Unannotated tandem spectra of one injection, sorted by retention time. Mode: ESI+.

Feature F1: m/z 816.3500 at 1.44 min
214.917	21
316.878	7
344.873	36
446.835	12
474.830	100
530.789	8
576.794	12
586.746	11
588.809	9
604.787	71
632.747	7
660.740	9
660.751	7
700.727	10
706.746	7
706.753	8
718.766	7
734.744	36

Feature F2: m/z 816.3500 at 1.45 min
214.917	23
316.880	8
344.873	38
446.838	15
474.830	100
530.786	7
530.793	8
576.794	13
586.746	8
588.809	7
604.791	64
660.740	8
660.751	9
700.728	9
706.746	7
706.754	8
734.741	30
734.748	32

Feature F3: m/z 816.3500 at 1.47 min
214.915	21
316.880	6
344.873	37
446.838	13
474.830	100
530.786	8
576.791	11
586.750	10
588.805	7
588.812	7
604.787	71
644.772	7
660.744	8
700.724	10
706.754	9
718.762	7
718.773	7
734.745	35

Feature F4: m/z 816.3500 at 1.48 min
214.917	22
316.878	8
344.873	36
446.839	15
474.830	100
514.811	6
530.783	8
530.790	8
576.795	15
586.743	9
604.791	60
632.752	6
644.769	7
660.745	10
700.725	10
700.732	9
706.750	9
734.745	30

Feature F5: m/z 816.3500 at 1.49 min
214.917	18
316.876	6
316.881	7
344.873	34
446.839	14
474.833	100
530.790	8
576.795	13
586.747	9
604.788	70
644.762	6
644.773	6
660.741	8
660.752	7
700.728	9
706.750	8
716.698	6
734.745	34

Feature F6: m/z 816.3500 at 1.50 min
214.917	38
316.878	11
316.883	10
344.876	43
446.839	18
474.833	100
480.790	11
576.795	13
576.805	9
586.740	9
586.753	13
604.791	56
610.747	23
610.754	20
700.728	11
706.750	10
734.749	24
740.709	20

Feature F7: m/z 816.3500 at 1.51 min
90.976	66
214.915	100
220.933	15
288.919	49
344.870	20
474.836	23
480.787	31
548.771	10
582.744	13
582.758	13
604.791	12
610.744	58
616.716	15
678.732	11
712.708	12
740.701	29
746.662	14
746.689	11

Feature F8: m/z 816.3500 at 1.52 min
90.976	100
214.917	33
220.934	14
226.950	13
288.922	42
480.790	11
548.772	7
610.748	17
616.699	9
616.713	9
616.751	7
616.765	7
622.721	8
678.736	7
684.704	8
690.705	7
740.698	7
746.701	7

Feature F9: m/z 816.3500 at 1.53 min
90.976	100
214.915	17
220.932	12
226.948	13
288.919	32
480.790	8
548.775	9
560.748	7
610.741	14
616.713	8
616.765	8
622.714	11
628.722	7
684.697	6
684.737	7
690.709	10
746.671	7
752.667	7

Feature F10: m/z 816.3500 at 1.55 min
90.976	100
158.961	11
214.913	7
220.934	20
226.950	25
288.922	62
480.793	9
548.778	12
554.796	7
560.751	8
610.748	14
616.758	12
622.724	10
628.743	9
684.748	9
690.712	10
746.705	8
758.691	8

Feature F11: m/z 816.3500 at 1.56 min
90.976	85
158.963	16
220.932	26
226.953	38
288.922	100
350.891	11
480.787	8
548.778	12
554.790	13
610.748	12
616.765	15
622.759	8
628.729	8
628.743	10
678.736	9
684.752	12
690.708	8
746.717	8

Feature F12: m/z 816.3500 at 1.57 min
90.976	43
158.961	14
220.934	27
226.950	48
272.943	6
288.921	100
350.888	8
418.878	6
486.805	5
548.774	6
554.793	11
610.762	6
616.772	10
622.776	10
628.736	5
684.751	10
746.720	5
752.736	7

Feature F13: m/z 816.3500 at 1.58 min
90.976	49
158.965	16
220.934	25
226.950	49
288.921	100
350.890	13
486.811	7
548.784	8
554.793	16
610.744	8
616.765	14
622.776	11
628.736	7
678.736	7
684.755	13
746.720	7
752.740	9
758.695	7

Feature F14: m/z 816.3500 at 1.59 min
90.976	46
158.963	17
220.934	26
226.950	48
288.921	100
350.888	12
418.875	6
486.805	7
548.778	8
554.793	15
610.751	7
616.768	13
622.776	11
628.743	6
678.736	6
684.751	12
746.724	8
752.732	10

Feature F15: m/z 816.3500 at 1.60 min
80.946	11
90.976	65
158.963	20
220.934	27
226.950	52
288.921	100
350.890	13
486.808	11
548.778	17
554.790	19
560.754	9
610.758	10
616.765	19
622.776	13
628.736	11
684.755	17
746.720	11
752.740	10

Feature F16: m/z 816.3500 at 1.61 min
80.946	23
90.976	81
158.963	23
216.920	16
220.934	28
226.950	63
288.922	100
548.775	14
548.781	14
554.787	16
554.793	17
554.800	16
610.752	15
616.758	17
616.769	20
616.776	15
684.741	16
684.752	18

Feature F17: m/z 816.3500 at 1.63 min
80.946	38
82.944	9
90.976	100
158.963	28
216.923	20
220.932	22
226.950	76
288.922	79
350.888	11
554.787	12
554.793	14
554.803	9
616.751	9
616.765	12
622.777	10
622.787	10
684.741	9
684.752	9

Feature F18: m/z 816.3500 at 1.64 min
80.947	47
82.944	10
90.976	100
158.963	27
216.921	23
220.930	14
220.934	16
226.951	72
288.922	51
350.888	8
554.787	10
554.797	10
616.755	9
616.762	10
616.773	9
622.781	7
684.741	9
684.752	10

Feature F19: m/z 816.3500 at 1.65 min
80.946	47
82.944	13
90.976	100
158.963	23
216.921	20
220.934	12
226.951	61
288.922	44
486.809	7
548.775	6
548.782	7
554.787	10
554.794	10
554.800	7
616.759	9
622.774	6
622.781	7
684.745	7

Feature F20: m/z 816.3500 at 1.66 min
80.946	45
82.944	10
90.976	100
158.963	20
216.923	19
220.932	11
226.951	53
288.920	33
288.924	30
288.934	7
548.776	8
554.787	9
554.794	10
580.755	8
616.756	9
616.766	8
616.776	8
684.749	8

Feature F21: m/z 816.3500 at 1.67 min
80.946	49
82.944	13
90.975	100
158.961	27
216.921	27
220.934	15
226.951	82
288.922	52
548.785	7
554.784	10
554.791	11
616.763	9
616.769	10
622.777	9
622.784	8
684.738	11
684.745	10
690.706	7

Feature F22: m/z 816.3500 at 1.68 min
80.947	48
82.943	13
90.976	100
158.963	21
216.921	18
218.914	7
220.932	11
226.951	56
288.920	36
548.775	7
548.782	8
554.781	8
554.787	8
554.797	9
610.756	8
616.762	10
616.773	8
684.745	8

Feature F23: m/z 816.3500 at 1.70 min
80.946	48
82.944	13
90.976	100
158.961	27
216.923	23
218.916	8
220.934	14
226.951	70
288.920	45
548.772	8
554.784	8
554.794	9
554.804	8
616.752	9
616.759	9
616.766	10
684.745	8
690.724	8

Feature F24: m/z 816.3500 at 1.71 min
80.946	52
82.944	13
90.975	100
158.963	29
216.921	25
218.919	9
220.932	16
226.951	77
288.922	49
350.891	8
548.772	9
548.779	8
554.777	8
554.787	12
554.794	11
616.759	11
616.769	9
622.777	8

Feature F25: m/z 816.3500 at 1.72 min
80.948	45
82.943	12
90.976	100
158.963	27
216.921	26
220.932	12
226.951	62
288.922	40
350.891	8
548.769	8
548.779	7
554.781	9
554.787	10
554.794	9
616.759	8
616.766	9
622.777	7
684.741	8

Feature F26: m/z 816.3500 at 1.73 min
80.948	48
82.943	14
90.975	100
158.961	24
216.923	24
220.932	13
226.949	68
288.920	46
350.894	7
548.779	10
554.788	11
554.794	10
616.749	9
616.759	9
616.773	10
622.771	9
622.785	7
684.749	8

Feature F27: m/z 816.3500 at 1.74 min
80.946	49
82.944	13
90.975	100
158.963	28
216.921	25
220.932	14
226.951	78
288.922	54
350.888	8
350.894	9
548.776	8
554.778	7
554.784	8
554.794	11
616.759	10
622.767	8
622.778	7
684.753	8

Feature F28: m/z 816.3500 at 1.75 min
80.946	44
82.943	13
90.976	100
158.963	28
216.921	22
220.932	14
220.936	13
226.951	74
288.924	49
350.888	8
486.806	8
548.785	8
554.787	11
554.797	10
616.749	9
616.759	9
616.769	9
684.742	8

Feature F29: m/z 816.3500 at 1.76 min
80.946	46
82.943	13
90.976	100
158.963	23
216.921	19
220.932	13
220.936	11
226.951	64
288.922	46
350.891	6
548.776	8
554.791	10
616.749	6
616.756	11
616.769	9
622.774	7
684.742	7
684.753	8

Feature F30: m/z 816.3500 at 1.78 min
80.947	53
82.943	12
82.945	10
90.976	100
158.963	23
216.923	21
220.934	13
226.951	56
288.922	47
350.893	8
548.778	9
554.793	12
610.745	8
616.748	8
616.765	10
616.776	7
684.745	8
684.756	8

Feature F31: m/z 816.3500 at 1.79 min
80.946	40
82.944	13
90.976	100
107.966	5
158.961	18
216.918	16
216.923	16
218.918	6
220.932	10
226.951	48
288.922	32
548.772	6
548.782	6
554.790	7
554.797	7
616.765	7
616.772	6
699.050	8

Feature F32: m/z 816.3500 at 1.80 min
80.946	49
82.944	12
90.976	100
158.963	19
216.921	16
220.936	10
226.948	36
226.953	38
288.919	31
288.924	31
554.794	6
588.916	12
588.933	6
650.887	5
650.895	5
699.047	23
699.054	24
700.053	6

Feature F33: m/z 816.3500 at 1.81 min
80.946	64
82.944	17
90.975	100
158.961	16
158.965	16
216.921	18
226.951	42
288.922	37
361.016	10
588.912	21
588.919	28
588.929	18
650.887	13
662.855	11
662.866	10
699.050	84
700.049	17
700.060	13

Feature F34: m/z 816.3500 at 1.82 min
80.947	42
82.944	12
90.975	57
158.963	8
216.922	8
226.948	18
288.919	12
288.924	12
361.019	12
588.919	21
588.932	8
650.887	10
650.898	11
662.862	11
662.872	9
699.020	8
699.050	100
700.049	18

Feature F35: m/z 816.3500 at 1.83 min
80.946	40
82.944	10
90.976	62
158.961	10
216.920	11
226.950	25
288.919	15
361.016	12
361.022	12
588.919	21
600.890	7
662.862	7
699.046	100
700.053	21
700.064	13
735.008	8
735.016	9
767.028	10

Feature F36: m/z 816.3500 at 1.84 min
80.948	22
82.943	6
90.975	33
216.919	5
226.947	8
226.953	10
361.022	11
588.916	10
588.923	10
699.051	100
700.054	20
700.065	14
735.017	8
735.025	9
735.032	7
749.006	6
770.977	8
770.993	9

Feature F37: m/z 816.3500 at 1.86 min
80.946	22
82.944	5
90.976	32
226.951	8
361.022	13
588.910	8
588.916	9
662.863	5
699.051	100
700.057	18
735.013	8
735.021	11
749.006	5
755.016	5
764.974	5
764.982	6
770.989	11
770.996	13

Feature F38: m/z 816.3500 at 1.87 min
80.946	20
90.976	31
226.953	7
361.019	12
588.913	7
588.919	8
588.926	5
699.017	6
699.054	100
700.053	16
700.061	16
735.009	9
735.021	10
735.032	8
749.002	5
764.970	6
770.988	12
771.000	10

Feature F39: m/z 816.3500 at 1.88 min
80.947	18
82.944	5
90.975	26
226.953	7
361.017	10
361.022	10
588.916	7
588.923	8
699.014	5
699.051	100
700.053	17
735.013	8
735.028	9
749.006	5
755.015	5
764.973	6
764.985	5
770.992	14

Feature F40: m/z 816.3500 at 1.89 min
80.946	19
82.943	6
90.976	26
226.950	7
361.019	9
588.915	7
699.050	100
700.049	16
700.056	17
735.024	11
735.035	7
748.997	5
755.015	6
755.022	6
764.969	6
767.036	5
770.987	10
770.995	13

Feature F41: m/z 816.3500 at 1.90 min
80.947	17
82.944	4
90.976	22
226.953	6
361.019	10
588.919	7
662.865	4
699.050	100
700.060	15
735.005	6
735.020	10
735.031	7
749.001	5
749.016	5
755.015	5
764.965	5
764.977	6
770.991	15

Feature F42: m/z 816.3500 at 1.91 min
80.947	17
90.976	21
226.948	6
361.019	10
588.919	6
588.929	4
699.050	100
700.057	19
735.016	10
735.024	9
735.035	7
749.005	5
755.015	5
755.023	5
764.977	5
770.984	11
770.996	11
771.003	8

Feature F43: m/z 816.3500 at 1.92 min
80.947	16
82.944	5
90.976	26
226.951	7
361.019	11
588.916	7
588.922	6
699.013	4
699.021	7
699.050	100
700.053	17
735.016	9
735.024	10
748.997	6
755.015	6
764.973	7
767.040	5
770.992	13

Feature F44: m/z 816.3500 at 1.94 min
80.946	22
82.944	7
90.976	30
226.949	9
226.953	9
361.017	12
588.913	8
588.923	7
699.047	100
700.050	16
735.017	12
735.025	11
749.006	6
749.013	6
755.023	6
764.977	6
770.969	6
770.988	14

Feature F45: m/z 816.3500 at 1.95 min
80.946	21
90.976	29
226.951	11
361.019	12
588.919	9
699.051	100
700.057	17
700.068	12
735.021	11
749.002	8
749.010	6
755.015	6
764.974	7
767.037	7
767.045	6
770.981	10
770.992	13
771.000	12

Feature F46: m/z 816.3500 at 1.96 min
80.946	21
82.944	6
90.975	31
226.948	9
288.921	4
361.019	11
429.001	4
588.915	8
662.869	4
699.050	100
700.056	16
727.026	5
735.012	11
749.001	6
755.018	6
764.972	6
767.043	5
770.991	13

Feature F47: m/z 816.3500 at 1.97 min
80.946	18
90.975	26
226.950	8
361.019	10
588.912	6
588.919	8
699.020	6
699.050	100
700.049	14
700.063	11
735.008	8
735.020	10
749.001	6
755.018	6
764.976	6
764.984	6
770.972	6
770.987	13

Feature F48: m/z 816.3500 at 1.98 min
80.947	23
90.976	30
226.951	9
361.019	12
588.916	10
588.923	7
699.025	10
699.050	100
700.053	16
700.060	14
735.009	8
735.017	11
735.032	7
749.002	6
764.973	6
770.969	7
770.984	11
770.996	12

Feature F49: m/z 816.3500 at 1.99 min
80.947	25
90.976	43
226.951	14
361.016	13
361.022	13
588.916	10
588.923	10
699.025	10
699.054	100
700.049	16
700.060	18
700.068	13
735.009	9
735.024	12
735.032	9
767.044	8
770.984	15
770.996	14

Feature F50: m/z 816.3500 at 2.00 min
80.947	20
90.976	30
226.948	10
226.952	9
361.019	11
588.908	8
588.919	10
699.028	18
699.046	98
699.053	100
700.045	13
700.060	18
735.012	12
735.023	11
749.008	7
764.976	7
770.979	11
770.995	13

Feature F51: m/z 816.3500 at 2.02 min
80.946	19
90.976	28
226.950	7
361.013	10
361.019	12
588.915	9
588.922	9
699.046	100
699.053	100
700.056	20
735.004	8
735.020	12
735.027	11
749.008	8
755.014	8
764.969	7
764.976	7
770.991	18

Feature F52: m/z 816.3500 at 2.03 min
80.946	24
82.943	8
90.975	35
226.950	14
361.016	12
361.021	13
588.915	11
588.929	8
699.020	8
699.050	100
700.056	16
735.016	13
735.023	12
749.001	7
764.976	8
767.032	8
770.995	14
771.010	7

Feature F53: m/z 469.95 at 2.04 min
90.976	5
361.019	100
362.014	6
362.020	8
362.025	10
362.030	6
376.991	17
381.014	7
390.971	20
390.977	19
396.990	39
403.007	5
418.973	7
418.979	7
429.007	23
442.983	9
452.943	9
458.963	22

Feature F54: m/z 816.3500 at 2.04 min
80.947	27
82.944	7
90.975	37
226.950	12
361.019	14
588.915	10
699.020	9
699.046	100
700.056	15
735.012	9
735.023	10
749.005	7
755.014	7
764.972	8
767.028	6
770.971	9
770.987	14
770.995	14

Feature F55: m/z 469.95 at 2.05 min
90.976	4
361.019	100
362.020	8
376.994	16
381.009	7
381.014	5
390.974	22
396.990	38
403.007	6
418.973	6
418.979	7
422.989	4
429.007	25
442.981	9
442.986	9
452.937	7
452.946	8
458.957	24

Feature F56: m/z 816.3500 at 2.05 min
80.946	23
90.976	31
226.950	11
361.022	11
588.909	8
588.919	10
699.024	14
699.050	100
700.049	15
700.056	16
735.024	11
748.997	7
755.011	7
764.969	7
764.980	7
770.976	9
770.987	15
770.995	15

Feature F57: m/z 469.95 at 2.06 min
90.975	5
164.919	4
361.019	100
362.023	9
374.999	4
376.994	17
381.014	7
381.020	6
390.974	22
396.990	36
403.005	4
403.010	4
418.979	8
422.992	4
429.007	23
442.984	10
452.943	9
458.960	22

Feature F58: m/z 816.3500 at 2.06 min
80.947	23
90.976	33
226.950	11
361.019	13
588.915	11
699.050	100
700.049	16
700.060	19
735.008	10
735.020	14
749.001	9
749.009	7
755.018	7
764.973	8
770.972	7
770.987	16
770.995	16
771.007	10

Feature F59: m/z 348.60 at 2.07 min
80.946	27
90.975	86
132.000	39
149.983	55
164.919	70
204.023	39
207.040	39
214.915	57
214.919	54
225.053	38
226.889	32
226.893	34
247.035	47
269.042	76
269.049	80
291.025	40
291.030	41
337.057	100

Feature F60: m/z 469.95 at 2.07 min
90.975	4
361.022	100
362.025	9
376.994	17
381.012	6
390.974	21
396.990	41
397.987	3
397.992	4
403.007	5
403.013	5
418.976	9
429.010	23
436.962	4
436.967	3
442.984	9
452.943	8
458.963	22

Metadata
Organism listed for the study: Water
Material: drinking water passive sampler extract
Method: in-house method, reversed-phase LC-HRMS
Tags: Network
